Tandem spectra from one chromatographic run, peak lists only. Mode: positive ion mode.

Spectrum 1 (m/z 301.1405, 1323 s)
msms <- data.frame(MZ = c(259.117, 245.031, 240.248, 195.146, 171.062, 170.086),
  I = c(4, 8, 100, 4, 9, 9))

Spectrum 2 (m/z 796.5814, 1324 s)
msms <- data.frame(MZ = c(796.574, 655.567, 341.305, 184.074, 125.000, 95.085),
  I = c(98, 46, 4, 100, 3, 4))

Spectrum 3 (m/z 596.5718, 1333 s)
msms <- data.frame(MZ = c(585.482, 499.376, 439.007, 370.876, 339.877, 316.251, 231.838, 209.089),
  I = c(98, 88, 99, 89, 88, 87, 100, 90))

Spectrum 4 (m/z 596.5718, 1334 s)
msms <- data.frame(MZ = c(588.243, 579.364, 578.484, 577.605, 564.231, 560.591, 554.215, 538.363, 537.595, 535.945, 533.224, 527.413, 523.293, 467.268, 425.294, 343.228, 311.334, 269.260),
  I = c(28, 100, 96, 47, 18, 31, 15, 54, 37, 32, 38, 15, 16, 28, 21, 15, 19, 14))

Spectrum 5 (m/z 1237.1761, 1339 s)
msms <- data.frame(MZ = c(1221.080, 1220.019, 1205.021, 1203.618, 1202.885, 1201.409, 1188.899, 1177.714, 1130.996, 1129.909, 1128.968, 1115.086, 1114.260, 1101.035, 1100.037, 1098.925, 1027.038),
  I = c(51, 5, 15, 4, 43, 3, 100, 4, 78, 13, 5, 31, 8, 39, 3, 3, 7))

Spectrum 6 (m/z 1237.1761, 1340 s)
msms <- data.frame(MZ = c(1221.063, 1219.917, 1218.516, 1204.067, 1203.147, 1202.086, 1201.403, 1188.064, 1187.182, 1152.341, 1130.085, 1129.418, 1114.120, 1113.042, 1100.078, 1099.318, 1026.033, 1011.958),
  I = c(4, 48, 5, 17, 4, 45, 15, 100, 11, 4, 52, 22, 35, 9, 36, 4, 7, 4))

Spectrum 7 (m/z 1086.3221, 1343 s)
msms <- data.frame(MZ = c(1069.643, 1052.351, 1047.658, 1045.404, 1038.096, 1029.533, 1027.625, 1002.547, 971.673, 953.534, 858.866, 830.715, 739.755, 738.585, 679.594, 504.383, 356.017, 354.996),
  I = c(27, 28, 18, 20, 45, 100, 33, 75, 29, 17, 17, 18, 20, 17, 46, 16, 21, 26))

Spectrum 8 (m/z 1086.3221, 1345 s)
msms <- data.frame(MZ = c(1074.384, 1068.436, 1053.050, 1051.299, 1050.427, 1047.817, 1037.290, 1028.615, 1026.837, 1001.755, 997.752, 988.239, 970.573, 968.921, 892.591, 858.807, 847.026, 833.727),
  I = c(21, 75, 28, 18, 20, 21, 68, 100, 72, 60, 18, 24, 33, 18, 27, 23, 19, 18))

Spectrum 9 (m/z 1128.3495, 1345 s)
msms <- data.frame(MZ = c(1111.935, 1111.060, 1092.763, 1087.644, 1069.730, 1068.551, 1044.520, 1011.657, 967.038, 957.837, 924.961, 906.897, 769.564, 505.189, 481.199, 355.176, 309.277, 300.153),
  I = c(50, 31, 82, 42, 72, 61, 100, 49, 82, 52, 45, 61, 48, 60, 52, 51, 45, 78))

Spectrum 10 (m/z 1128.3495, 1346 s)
msms <- data.frame(MZ = c(1110.539, 1096.645, 1093.085, 1074.976, 1070.498, 1043.528, 1040.270, 1027.707, 1012.554, 1010.686, 993.864, 952.471, 925.310, 891.577, 848.195, 839.704, 739.486, 589.701),
  I = c(71, 27, 100, 57, 24, 41, 38, 29, 90, 65, 37, 38, 60, 32, 26, 27, 23, 33))

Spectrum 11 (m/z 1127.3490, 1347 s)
msms <- data.frame(MZ = c(1109.481, 1091.447, 1069.476, 1068.420, 1067.187, 1060.691, 1042.369, 1026.518, 1009.761, 1006.166, 931.907, 857.620, 845.000, 822.597, 807.616, 744.080, 520.474, 487.143),
  I = c(100, 46, 24, 24, 85, 31, 53, 55, 24, 29, 25, 25, 21, 23, 92, 22, 64, 27))

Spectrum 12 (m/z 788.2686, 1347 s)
msms <- data.frame(MZ = c(237.079, 184.073),
  I = c(60, 100))

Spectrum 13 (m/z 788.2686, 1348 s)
msms <- data.frame(MZ = c(769.626, 607.087, 533.052, 519.064, 459.171, 445.066, 429.103, 385.014, 371.001, 355.003, 311.023, 237.014, 206.988, 184.012),
  I = c(3, 4, 6, 3, 6, 7, 4, 5, 11, 8, 13, 100, 8, 42))

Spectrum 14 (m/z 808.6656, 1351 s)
msms <- data.frame(MZ = c(790.463, 758.990, 749.565, 700.047, 625.574, 624.567, 595.702, 561.586, 531.708, 528.957, 262.253, 217.932, 198.089, 186.078, 185.077, 184.073, 146.982, 142.864),
  I = c(8, 5, 17, 4, 47, 7, 4, 5, 4, 4, 25, 4, 51, 15, 24, 100, 12, 4))

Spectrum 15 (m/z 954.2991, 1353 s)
msms <- data.frame(MZ = c(311.099, 239.076, 238.080, 237.080, 223.064, 207.069, 163.061),
  I = c(5, 18, 25, 100, 4, 4, 4))

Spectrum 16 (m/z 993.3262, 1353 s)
msms <- data.frame(MZ = c(975.739, 974.436, 957.751, 956.612, 954.797, 949.727, 935.657, 934.565, 933.627, 932.798, 908.621, 907.655, 905.156, 852.590, 831.032, 821.687, 816.991, 739.659),
  I = c(54, 25, 63, 27, 18, 19, 68, 46, 52, 33, 46, 64, 100, 28, 64, 31, 26, 24))

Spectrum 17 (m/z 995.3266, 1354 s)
msms <- data.frame(MZ = c(976.392, 964.449, 959.664, 937.831, 936.842, 935.616, 934.329, 912.786, 910.938, 909.798, 907.230, 906.585, 879.873, 832.913, 827.715, 821.614, 741.687, 631.574),
  I = c(13, 16, 25, 27, 23, 25, 17, 23, 15, 17, 100, 28, 22, 24, 15, 14, 21, 14))

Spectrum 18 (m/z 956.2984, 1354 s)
msms <- data.frame(MZ = c(313.097, 312.099, 311.099, 240.077, 239.076, 238.080, 237.080, 223.064, 207.069, 163.060),
  I = c(4, 3, 4, 9, 48, 42, 100, 3, 4, 5))

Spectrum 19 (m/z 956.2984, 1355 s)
msms <- data.frame(MZ = c(907.215, 906.570, 905.351, 239.043, 238.031, 237.012),
  I = c(100, 25, 3, 5, 4, 9))

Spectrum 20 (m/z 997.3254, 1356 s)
msms <- data.frame(MZ = c(980.207, 951.678, 939.782, 937.499, 935.761, 909.059, 908.204, 881.699, 880.793, 879.699, 836.932, 835.049, 827.762, 821.705, 796.551, 795.732, 677.426, 532.044),
  I = c(16, 26, 12, 44, 16, 100, 21, 25, 32, 23, 11, 18, 21, 32, 13, 21, 11, 11))

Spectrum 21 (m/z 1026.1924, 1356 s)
msms <- data.frame(MZ = c(742.975, 728.924, 674.520, 668.956, 654.905, 608.990, 594.937, 534.971, 460.952, 400.985, 341.018, 299.062, 281.051, 239.095, 225.043, 221.085, 149.045, 147.066),
  I = c(25, 100, 23, 17, 32, 16, 51, 36, 32, 28, 17, 10, 22, 10, 14, 52, 58, 30))

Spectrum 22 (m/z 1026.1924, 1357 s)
msms <- data.frame(MZ = c(1008.981, 993.111, 992.452, 905.012, 772.496, 771.455),
  I = c(22, 100, 16, 27, 11, 3))

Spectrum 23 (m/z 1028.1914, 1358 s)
msms <- data.frame(MZ = c(744.974, 730.923, 729.923, 728.923, 670.953, 656.904, 596.937, 595.937, 594.938, 536.969, 534.970, 462.950, 460.952, 400.985, 281.052, 221.085, 149.045, 147.066),
  I = c(24, 100, 36, 25, 16, 25, 37, 21, 19, 21, 17, 17, 25, 22, 22, 53, 76, 34))

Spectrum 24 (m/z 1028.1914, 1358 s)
msms <- data.frame(MZ = c(1011.062, 995.141, 994.497, 907.073, 906.170),
  I = c(22, 100, 25, 22, 3))

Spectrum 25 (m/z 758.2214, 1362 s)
msms <- data.frame(MZ = c(475.004, 429.089, 415.038, 359.029, 355.071, 344.977, 341.018, 326.966, 299.062, 285.010, 281.052, 267.000, 239.095, 225.043, 221.085, 207.033, 149.045, 147.066),
  I = c(6, 15, 50, 31, 40, 10, 71, 13, 45, 9, 100, 8, 10, 20, 46, 12, 45, 22))

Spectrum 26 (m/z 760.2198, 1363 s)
msms <- data.frame(MZ = c(417.036, 416.038, 415.038, 361.027, 359.029, 357.068, 355.071, 343.016, 342.018, 341.018, 299.062, 283.049, 282.052, 281.051, 225.043, 221.085, 149.045, 147.066),
  I = c(35, 26, 30, 20, 29, 20, 32, 40, 35, 59, 48, 37, 41, 100, 25, 58, 64, 33))

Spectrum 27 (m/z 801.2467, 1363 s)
msms <- data.frame(MZ = c(666.383, 570.572, 553.558, 422.802, 313.204, 307.099, 217.927, 208.914, 199.093, 198.089, 186.970, 185.077, 184.074),
  I = c(3, 4, 4, 4, 4, 3, 5, 4, 9, 62, 4, 10, 100))

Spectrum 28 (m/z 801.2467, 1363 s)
msms <- data.frame(MZ = c(783.729, 782.690, 198.154, 185.055, 184.048),
  I = c(7, 14, 19, 17, 100))

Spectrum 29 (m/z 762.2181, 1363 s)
msms <- data.frame(MZ = c(418.036, 417.036, 361.026, 357.068, 344.016, 343.016, 342.019, 341.018, 301.059, 300.063, 299.062, 283.049, 282.052, 281.052, 223.081, 221.085, 149.045, 147.066),
  I = c(31, 48, 38, 40, 31, 81, 42, 44, 49, 32, 43, 100, 73, 97, 35, 57, 95, 51))

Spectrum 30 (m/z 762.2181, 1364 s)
msms <- data.frame(MZ = c(638.668, 507.065, 506.077, 505.076, 504.120, 503.104, 433.122, 432.059, 431.076, 430.133, 429.075, 357.037, 342.990, 285.071, 284.011, 283.020, 282.026, 281.039),
  I = c(31, 90, 88, 100, 40, 16, 29, 37, 54, 24, 18, 18, 16, 17, 30, 93, 62, 74))

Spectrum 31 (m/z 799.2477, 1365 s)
msms <- data.frame(MZ = c(781.589, 739.556, 184.040),
  I = c(18, 5, 100))

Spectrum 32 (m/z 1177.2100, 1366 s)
msms <- data.frame(MZ = c(1161.582, 1160.842, 1145.243, 1144.302, 1143.171, 1142.550, 1129.154, 1128.505, 1071.154, 1055.146, 1040.980, 1039.938, 967.026, 952.920, 878.965),
  I = c(4, 21, 10, 4, 100, 25, 59, 7, 6, 12, 49, 15, 10, 11, 4))

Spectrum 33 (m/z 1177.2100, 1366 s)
msms <- data.frame(MZ = c(1160.251, 1159.486, 1144.251, 1142.240, 1140.977, 1128.175, 1126.920, 1117.938, 1070.081, 1068.958, 1054.140, 1053.457, 1040.100, 1039.276, 966.153, 952.103, 951.085, 878.044),
  I = c(15, 6, 13, 100, 6, 45, 3, 4, 5, 5, 12, 5, 42, 11, 8, 12, 3, 3))

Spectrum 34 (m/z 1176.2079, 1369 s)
msms <- data.frame(MZ = c(1158.997, 1157.898, 1143.148, 1141.765, 1141.002, 1127.048, 1118.587, 1116.374, 1090.844, 1069.091, 1058.583, 1055.123, 1053.141, 1039.022, 1014.458, 965.123, 951.030, 905.033),
  I = c(23, 10, 19, 5, 100, 73, 3, 7, 6, 7, 3, 4, 17, 55, 3, 17, 13, 3))

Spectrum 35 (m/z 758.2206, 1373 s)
msms <- data.frame(MZ = c(475.005, 429.089, 415.037, 359.029, 355.070, 344.976, 341.018, 326.966, 299.062, 285.010, 281.051, 266.999, 239.095, 225.043, 221.085, 207.033, 149.045, 147.066),
  I = c(6, 16, 53, 35, 39, 11, 70, 14, 46, 8, 100, 8, 10, 20, 47, 12, 47, 22))

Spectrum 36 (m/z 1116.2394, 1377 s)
msms <- data.frame(MZ = c(1100.098, 1098.862, 1084.075, 1081.920, 1075.950, 1074.805, 1068.018, 1059.686, 1056.850, 1032.864, 1032.064, 994.227, 993.556, 826.582, 825.560, 630.662, 612.743, 535.256),
  I = c(100, 32, 30, 33, 29, 47, 49, 26, 38, 27, 46, 47, 41, 26, 58, 75, 41, 31))

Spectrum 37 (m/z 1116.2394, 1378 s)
msms <- data.frame(MZ = c(1098.811, 1097.862, 1080.838, 1079.801, 1074.932, 1067.209, 1057.875, 1056.913, 1031.579, 993.124, 979.273, 954.696, 826.489, 825.424, 630.685, 535.349, 534.482, 533.211),
  I = c(100, 29, 58, 45, 24, 53, 41, 27, 26, 54, 26, 26, 73, 69, 24, 39, 26, 24))

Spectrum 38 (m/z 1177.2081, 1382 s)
msms <- data.frame(MZ = c(1160.941, 1159.761, 1159.134, 1142.922, 1134.797, 1132.805, 1120.807, 1119.875, 1118.747, 1094.120, 1088.047, 994.623, 985.384, 922.438, 896.533, 844.467, 749.616, 509.329),
  I = c(81, 41, 32, 80, 41, 39, 93, 84, 82, 100, 32, 41, 39, 28, 38, 31, 29, 41))

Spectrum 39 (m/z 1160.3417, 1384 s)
msms <- data.frame(MZ = c(1142.743, 1126.464, 1125.676, 1112.204, 1103.693, 1102.726, 1089.703, 1076.731, 1029.578, 1024.721, 872.967, 577.087, 504.060, 430.088, 429.081, 372.351, 371.151, 355.132),
  I = c(21, 12, 33, 100, 19, 9, 12, 13, 10, 17, 16, 9, 16, 18, 23, 13, 8, 34))

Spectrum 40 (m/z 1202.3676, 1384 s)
msms <- data.frame(MZ = c(1185.013, 1166.310, 1156.861, 1145.687, 1144.102, 1143.376, 1118.696, 1070.592, 1060.325, 1052.688, 953.097, 918.353, 876.624, 855.590, 835.649, 770.154, 539.395, 267.036),
  I = c(77, 22, 17, 53, 31, 100, 46, 23, 25, 69, 29, 49, 33, 21, 74, 37, 34, 59))

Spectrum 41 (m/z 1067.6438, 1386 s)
msms <- data.frame(MZ = c(1011.582, 955.519, 899.457, 843.394, 787.334),
  I = c(19, 100, 91, 73, 14))

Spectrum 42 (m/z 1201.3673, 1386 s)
msms <- data.frame(MZ = c(1184.930, 1184.011, 1177.911, 1143.544, 1142.688, 1091.892, 1041.771, 1026.081, 958.987, 916.706, 853.865, 840.113, 836.693, 835.601, 808.625, 807.607, 605.353, 355.037),
  I = c(83, 50, 25, 100, 30, 21, 16, 17, 12, 19, 25, 14, 23, 31, 17, 12, 12, 16))

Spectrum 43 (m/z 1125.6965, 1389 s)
msms <- data.frame(MZ = c(1108.787, 1107.767, 1107.035, 1089.869, 1076.849, 1075.702, 1068.466, 1067.618, 1065.919, 1064.945, 1040.772, 1011.696, 836.555, 835.842, 809.659, 796.682, 637.334, 429.398),
  I = c(7, 12, 7, 5, 3, 6, 10, 100, 5, 4, 11, 8, 4, 8, 9, 6, 14, 5))

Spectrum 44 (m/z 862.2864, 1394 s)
msms <- data.frame(MZ = c(803.634, 802.630, 781.609, 681.176, 678.589, 607.155, 533.107, 459.041, 445.038, 429.091, 385.085, 371.051, 355.028, 341.008, 311.059, 237.056, 207.018),
  I = c(33, 64, 4, 3, 5, 6, 4, 6, 8, 4, 5, 11, 9, 3, 16, 100, 7))

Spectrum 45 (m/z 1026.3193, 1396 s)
msms <- data.frame(MZ = c(977.264, 976.331, 755.239, 237.074),
  I = c(100, 12, 5, 10))

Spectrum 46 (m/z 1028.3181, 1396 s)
msms <- data.frame(MZ = c(311.098, 239.076, 238.080, 237.079, 223.064, 207.069, 163.061),
  I = c(6, 16, 24, 100, 5, 5, 4))

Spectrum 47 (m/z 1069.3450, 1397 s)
msms <- data.frame(MZ = c(1013.675, 957.579),
  I = c(100, 16))

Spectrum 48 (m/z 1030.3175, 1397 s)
msms <- data.frame(MZ = c(312.100, 311.098, 240.077, 239.076, 238.080, 237.079, 223.064, 207.069, 163.061),
  I = c(3, 4, 7, 39, 40, 100, 6, 4, 5))

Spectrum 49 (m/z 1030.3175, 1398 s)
msms <- data.frame(MZ = c(981.324, 980.497, 979.376, 239.005, 237.075),
  I = c(100, 36, 5, 4, 6))

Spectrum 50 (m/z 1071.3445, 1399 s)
msms <- data.frame(MZ = c(1056.241, 1054.111, 1052.546, 1029.674, 1026.298, 1015.672, 1011.807, 1011.075, 931.837, 922.578, 879.511, 858.518, 802.432, 789.304, 788.408, 786.581, 776.609, 742.511),
  I = c(40, 36, 28, 38, 63, 34, 100, 36, 31, 29, 44, 29, 60, 86, 34, 40, 55, 81))

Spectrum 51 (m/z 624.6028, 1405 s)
msms <- data.frame(MZ = c(606.417, 602.104, 588.410, 568.311, 566.292, 564.670, 530.461, 512.424, 492.548, 399.408, 386.330, 368.345, 345.336, 338.142, 309.334, 297.303, 294.972, 129.018),
  I = c(100, 22, 94, 75, 49, 20, 15, 40, 21, 45, 35, 24, 10, 37, 27, 9, 18, 15))

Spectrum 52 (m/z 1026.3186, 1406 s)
msms <- data.frame(MZ = c(977.255, 976.318, 755.300, 237.043),
  I = c(100, 12, 5, 11))

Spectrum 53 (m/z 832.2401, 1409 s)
msms <- data.frame(MZ = c(429.089, 415.037, 400.985, 359.029, 355.070, 344.977, 341.018, 326.966, 299.062, 285.010, 281.051, 266.999, 239.095, 225.043, 221.085, 207.033, 149.045, 147.066),
  I = c(6, 24, 13, 14, 100, 6, 30, 7, 25, 16, 51, 13, 10, 13, 49, 8, 25, 13))

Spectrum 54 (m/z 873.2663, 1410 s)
msms <- data.frame(MZ = c(856.712, 855.754, 854.892, 840.688, 838.663, 837.492, 830.469, 827.342, 815.572, 814.670, 813.713, 812.880, 788.483, 757.482, 753.697, 692.796, 506.475, 452.244),
  I = c(26, 25, 100, 26, 25, 62, 23, 36, 26, 75, 68, 49, 27, 43, 25, 28, 25, 21))

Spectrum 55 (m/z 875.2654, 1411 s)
msms <- data.frame(MZ = c(866.685, 858.627, 857.783, 856.657, 849.152, 840.702, 838.742, 816.754, 815.664, 814.619, 794.816, 723.295, 716.702, 713.286, 556.536, 550.514, 547.709, 539.614),
  I = c(14, 13, 49, 40, 9, 15, 15, 22, 100, 39, 33, 8, 10, 24, 11, 10, 15, 12))

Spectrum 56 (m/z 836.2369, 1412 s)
msms <- data.frame(MZ = c(652.601, 417.035, 359.064, 358.069, 357.068, 356.071, 355.070, 343.016, 299.062, 283.049, 282.051, 281.052, 225.043, 223.081, 222.086, 221.085, 149.045, 147.066),
  I = c(44, 26, 22, 40, 100, 51, 58, 35, 26, 48, 33, 52, 22, 43, 27, 64, 57, 24))

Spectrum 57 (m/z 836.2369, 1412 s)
msms <- data.frame(MZ = c(819.252, 777.649, 776.598, 507.196, 506.086, 505.102, 504.115, 433.056, 431.114, 359.072, 358.051, 357.042, 356.080, 355.071, 283.029, 282.020, 281.026, 267.034),
  I = c(12, 18, 39, 14, 9, 16, 8, 7, 13, 32, 43, 100, 58, 54, 20, 15, 16, 9))

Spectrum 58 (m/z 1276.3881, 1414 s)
msms <- data.frame(MZ = c(1259.936, 1241.700, 1239.944, 1239.177, 1219.816, 1218.742, 1217.909, 1216.955, 1214.690, 1195.817, 1194.923, 1189.033, 1132.986, 1127.773, 1116.869, 1027.091, 1024.922, 568.263),
  I = c(100, 70, 53, 90, 59, 75, 99, 44, 61, 98, 63, 66, 60, 43, 55, 47, 34, 44))

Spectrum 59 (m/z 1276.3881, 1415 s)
msms <- data.frame(MZ = c(1258.681, 1241.169, 1239.193, 1216.425, 1207.729, 1191.758, 1188.298, 1180.026, 1140.690, 1102.083, 1101.023, 1087.694, 1028.102, 1026.087, 911.107, 848.009, 630.516, 611.039),
  I = c(48, 100, 41, 39, 31, 39, 36, 34, 28, 30, 30, 31, 38, 37, 39, 71, 29, 31))

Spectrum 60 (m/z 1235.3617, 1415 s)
msms <- data.frame(MZ = c(1201.156, 1187.214, 1185.955, 1179.063, 1177.964, 1156.313, 1146.171, 1120.146, 1094.096, 858.269, 800.835, 504.124, 489.340, 429.182, 369.165, 357.277, 355.115, 281.116),
  I = c(27, 100, 16, 12, 8, 9, 8, 18, 13, 10, 8, 14, 10, 14, 11, 8, 22, 10))

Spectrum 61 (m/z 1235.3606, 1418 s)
msms <- data.frame(MZ = c(1217.675, 1216.820, 1200.182, 1199.276, 1186.238, 1176.258, 1172.884, 1097.139, 1059.555, 860.749, 857.571, 825.698, 824.758, 637.242, 503.203, 429.270, 370.943, 355.127),
  I = c(41, 27, 60, 52, 100, 27, 29, 25, 19, 19, 22, 24, 35, 28, 21, 56, 29, 28))

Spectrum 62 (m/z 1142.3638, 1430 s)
msms <- data.frame(MZ = c(1126.334, 1125.695, 1107.608, 1103.673, 1087.587, 1085.911, 1084.907, 1058.653, 1027.410, 909.337, 886.612, 833.030, 814.862, 804.051, 798.539, 722.685, 563.356, 481.499),
  I = c(25, 36, 13, 19, 13, 100, 17, 45, 33, 19, 22, 18, 13, 13, 39, 14, 14, 22))

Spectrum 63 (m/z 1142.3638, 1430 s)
msms <- data.frame(MZ = c(1124.906, 1123.773, 1121.103, 1105.062, 1092.841, 1086.749, 1085.621, 1084.917, 1081.690, 1073.023, 1068.935, 1057.802, 1024.520, 901.013, 801.526, 797.543, 699.576, 632.529),
  I = c(10, 20, 18, 13, 11, 86, 11, 100, 50, 14, 16, 34, 21, 22, 15, 25, 11, 25))

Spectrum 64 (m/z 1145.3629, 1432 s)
msms <- data.frame(MZ = c(1127.624, 1110.117, 1097.037, 1095.782, 1093.860, 1087.817, 1087.212, 1085.089, 1062.882, 1060.936, 1029.695, 916.940, 893.709, 872.599, 813.847, 764.365, 595.111, 399.324),
  I = c(80, 43, 31, 34, 71, 79, 100, 58, 27, 79, 82, 33, 32, 41, 77, 36, 48, 24))

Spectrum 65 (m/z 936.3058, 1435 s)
msms <- data.frame(MZ = c(681.169, 607.164, 533.043, 519.136, 459.200, 445.129, 429.142, 385.048, 371.188, 355.045, 311.079, 237.025, 207.045),
  I = c(4, 7, 5, 3, 6, 6, 5, 6, 11, 11, 14, 100, 4))

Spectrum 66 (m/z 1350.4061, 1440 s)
msms <- data.frame(MZ = c(1334.094, 1332.976, 1315.678, 1309.095, 1305.957, 1302.998, 1300.634, 1293.817, 1292.994, 1267.693, 1266.696, 1254.709, 1253.387, 1066.232, 1064.293, 1050.813, 1015.866, 877.461),
  I = c(38, 48, 100, 100, 58, 47, 39, 37, 28, 46, 63, 72, 42, 69, 63, 44, 46, 72))

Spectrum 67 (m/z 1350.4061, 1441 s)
msms <- data.frame(MZ = c(1332.938, 1331.994, 1315.028, 1302.786, 1290.990, 1289.906, 1266.087, 1259.610, 1232.998, 1207.059, 1172.661, 1154.726, 1153.646, 1122.291, 1116.271, 1104.762, 959.927, 863.602),
  I = c(87, 100, 34, 36, 55, 30, 47, 64, 41, 32, 44, 31, 32, 45, 41, 48, 34, 42))

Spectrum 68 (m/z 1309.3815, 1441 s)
msms <- data.frame(MZ = c(1302.233, 1292.896, 1292.078, 1275.123, 1261.412, 1260.770, 1251.105, 1249.946, 1222.189, 1087.047, 505.190, 503.046, 429.045, 372.270, 357.055, 356.087, 355.179, 326.105),
  I = c(37, 24, 23, 33, 100, 15, 23, 23, 15, 17, 17, 35, 20, 13, 16, 25, 41, 15))

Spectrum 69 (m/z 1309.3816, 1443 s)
msms <- data.frame(MZ = c(1292.127, 1274.275, 1273.192, 1260.356, 1259.515, 1251.832, 1250.612, 1224.872, 1223.876, 1221.018, 1194.048, 1189.792, 504.093, 503.177, 430.091, 356.219, 355.060, 281.055),
  I = c(38, 28, 24, 100, 42, 19, 17, 30, 23, 57, 17, 28, 30, 38, 18, 18, 24, 33))

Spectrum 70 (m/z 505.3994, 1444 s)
msms <- data.frame(MZ = c(505.395, 497.554, 496.822, 488.325, 487.384, 469.284, 447.352, 446.499, 445.309, 417.046, 408.419, 407.291, 343.036, 301.006, 283.071, 282.146, 281.073, 253.113),
  I = c(100, 12, 35, 44, 56, 7, 14, 17, 10, 20, 7, 16, 10, 22, 37, 18, 28, 13))

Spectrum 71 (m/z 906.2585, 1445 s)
msms <- data.frame(MZ = c(475.004, 429.089, 415.037, 400.985, 359.029, 355.070, 341.018, 326.966, 299.062, 285.010, 281.051, 266.999, 239.095, 225.043, 221.085, 207.033, 149.045, 147.066),
  I = c(6, 32, 19, 21, 43, 100, 91, 7, 27, 19, 57, 17, 15, 31, 74, 16, 35, 19))

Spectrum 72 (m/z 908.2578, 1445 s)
msms <- data.frame(MZ = c(429.089, 361.026, 359.029, 357.068, 356.071, 355.070, 343.016, 342.019, 341.018, 299.062, 285.010, 282.051, 281.051, 225.043, 221.085, 207.032, 149.045, 147.066),
  I = c(26, 23, 45, 54, 40, 93, 46, 42, 95, 31, 23, 27, 67, 39, 100, 23, 61, 29))

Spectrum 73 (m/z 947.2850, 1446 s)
msms <- data.frame(MZ = c(930.727, 929.814, 928.941, 912.572, 911.689, 911.001, 897.692, 889.844, 888.851, 888.031, 886.589, 873.393, 862.353, 852.588, 850.593, 709.433, 635.781, 607.437),
  I = c(24, 41, 43, 15, 100, 23, 88, 73, 41, 46, 22, 15, 23, 16, 17, 25, 14, 15))

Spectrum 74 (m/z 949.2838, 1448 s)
msms <- data.frame(MZ = c(931.798, 930.671, 913.666, 912.740, 911.608, 899.645, 891.670, 890.666, 889.773, 888.878, 879.815, 865.293, 864.688, 863.716, 837.602, 725.757, 693.486, 686.464),
  I = c(19, 29, 92, 39, 38, 28, 35, 100, 28, 56, 19, 19, 20, 37, 44, 46, 23, 28))

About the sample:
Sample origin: Homo sapiens
Mass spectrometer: LTQ Velos ETD
Preparation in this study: Modified Folch (MPLEx) extraction of 200 µL CSF; lipids reconstituted in methanol, CSH C18 UPLC, Velos-ETD Orbitrap, positive mode, HCD and CID fragmentation.
Method: lipidomics LC-MS/MS positive mode
Material: cerebrospinal fluid
Clinical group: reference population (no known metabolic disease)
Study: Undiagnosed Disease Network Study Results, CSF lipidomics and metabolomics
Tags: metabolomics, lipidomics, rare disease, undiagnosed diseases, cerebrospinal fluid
